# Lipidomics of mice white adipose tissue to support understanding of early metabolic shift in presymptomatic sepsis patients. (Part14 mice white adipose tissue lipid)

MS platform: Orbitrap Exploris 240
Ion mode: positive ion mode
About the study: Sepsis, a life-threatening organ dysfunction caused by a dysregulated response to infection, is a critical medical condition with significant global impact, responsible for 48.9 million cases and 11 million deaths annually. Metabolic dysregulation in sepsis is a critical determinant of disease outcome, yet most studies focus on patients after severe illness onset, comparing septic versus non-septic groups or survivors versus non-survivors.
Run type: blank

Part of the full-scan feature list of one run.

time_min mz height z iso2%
15.43 734.528 4.9e4 - -
15.43 1101.314 4.8e4 - -
15.44 1156.332 1.2e5 1 60
15.44 1155.326 8.5e4 - -
15.44 701.408 8.2e4 - -
15.44 861.630 6.1e4 - -
15.44 628.464 6.0e4 - -
15.44 818.277 5.7e4 - -
15.44 593.442 5.4e4 - -
15.44 601.374 5.3e4 - -
15.44 775.566 5.3e4 - -
15.44 830.613 5.1e4 - -
15.44 607.960 5.1e4 - -
15.45 569.434 6.6e4 - -
15.45 825.606 6.4e4 - -
15.45 909.556 5.6e4 - -
15.45 617.548 5.1e4 - -
15.46 1043.771 4.7e4 - -
15.47 595.372 5.0e4 - -
15.49 754.554 5.5e4 - -
15.49 226.180 5.0e4 - -
15.49 847.664 4.7e4 - -
15.50 869.648 6.0e4 - -
15.51 491.309 6.6e4 - -
15.51 875.986 5.6e4 - -
15.52 680.693 8.5e4 1 -
15.52 762.559 6.1e4 - -
15.53 724.718 1.2e5 1 -
15.53 746.700 5.8e4 - -
15.54 565.855 6.8e4 - -
15.54 469.296 6.2e4 - -
15.54 864.636 5.4e4 - -
15.54 726.661 5.0e4 - -
15.54 757.888 4.8e4 - -
15.55 607.458 6.6e4 - -
15.55 895.334 5.3e4 - -
15.55 719.536 5.2e4 - -
15.56 991.736 4.9e4 - -
15.57 663.167 5.8e4 - -
15.57 861.679 4.8e4 - -
15.58 1072.295 6.0e4 - -
15.59 767.562 4.8e4 - -
15.61 628.464 4.7e4 - -
15.62 782.581 6.7e4 - -
15.62 956.706 6.5e4 - -
15.62 447.346 6.4e4 - -
15.62 287.200 5.4e4 - -
15.63 934.880 2.0e5 1 28
15.63 674.504 5.7e4 - -
15.63 849.631 4.9e4 - -
15.64 817.277 5.9e4 - -
15.64 1101.314 5.4e4 - -
15.64 559.425 5.3e4 - -
15.64 1041.633 4.8e4 - -
15.64 740.882 4.8e4 - -
15.65 1069.350 1.5e5 1 53
15.65 1068.349 1.3e5 - -
15.65 927.687 8.1e4 - -
15.65 1007.725 7.4e4 - -
15.65 856.723 7.2e4 - -
15.65 791.588 7.0e4 - -
15.65 836.621 6.2e4 - -
15.65 783.575 5.7e4 - -
15.65 832.607 5.5e4 - -
15.65 251.185 5.2e4 - -
15.65 732.447 4.8e4 - -
15.66 1230.350 1.2e5 1 88
15.66 557.348 9.6e4 - -
15.66 521.829 7.6e4 - -
15.66 760.057 6.5e4 - -
15.66 571.429 5.5e4 - -
15.66 912.786 5.2e4 - -
15.66 772.234 5.1e4 3 -
15.67 672.527 6.8e4 - -
15.67 847.618 6.2e4 - -
15.67 584.438 5.9e4 - -
15.67 372.244 5.9e4 - -
15.67 821.602 5.4e4 - -
15.67 294.867 5.0e4 - -
15.67 1130.335 4.8e4 - -
15.68 964.711 7.9e4 1 -
15.68 985.730 6.7e4 - -
15.68 808.593 6.1e4 - -
15.68 875.696 5.6e4 - -
15.68 703.508 5.3e4 - -
15.68 735.538 4.8e4 - -
15.70 836.958 8.2e4 - -
15.70 241.204 5.0e4 - -
15.71 639.660 5.1e4 - -
15.72 738.734 5.8e4 - -
15.72 858.450 5.7e4 - -
15.73 745.628 1.7e5 1 -
15.74 796.740 2.2e5 1 -
15.74 1072.292 6.8e4 - -
15.74 933.694 6.6e4 - -
15.74 762.562 6.3e4 - -
15.74 413.266 5.3e4 - -
15.74 739.738 5.2e4 - -
15.75 761.606 8.5e4 1 -
15.75 953.275 8.5e4 - -
